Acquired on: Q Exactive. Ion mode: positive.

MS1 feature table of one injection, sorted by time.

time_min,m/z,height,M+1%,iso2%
11.99,712.075,2.2e5,-,-
11.99,613.116,1.0e5,-,-
11.99,641.149,1.0e5,28,-
11.99,117.114,7.3e4,-,-
11.99,298.187,6.4e4,-,-
11.99,905.824,6.3e4,-,-
11.99,905.734,5.4e4,-,-
11.99,207.109,5.4e4,-,-
11.99,590.088,4.8e4,-,-
11.99,375.223,4.4e4,-,-
12.02,195.025,1.1e5,-,-
12.02,259.092,9.9e4,-,-
12.02,175.181,7.9e4,-,-
12.02,824.244,4.4e4,59,-
12.04,278.087,8.4e4,-,-
12.04,454.096,6.9e4,-,-
12.04,236.051,4.5e4,-,-
12.07,556.137,1.9e5,21,-
12.07,340.027,7.9e4,-,-
12.07,612.126,7.2e4,-,-
12.07,157.170,4.8e4,-,-
12.10,464.096,1.7e5,20,-
12.10,322.069,6.4e4,-,-
12.12,245.076,1.9e5,-,-
12.17,249.071,2.6e5,12,-
12.17,97.027,9.2e4,-,-
12.17,428.084,8.1e4,-,-
12.17,564.946,4.9e4,-,-
12.17,529.923,4.0e4,-,-
12.20,507.942,4.2e5,35,17
12.20,506.945,2.4e5,-,-
12.20,524.969,2.2e5,32,17
12.20,523.972,1.4e5,-,-
12.20,97.029,1.1e5,-,-
12.20,992.910,8.4e4,-,-
12.20,565.996,7.8e4,-,-
12.20,711.125,5.6e4,-,-
12.20,312.092,4.3e4,-,-
12.20,562.966,4.3e4,-,-
12.20,518.173,3.8e4,-,-
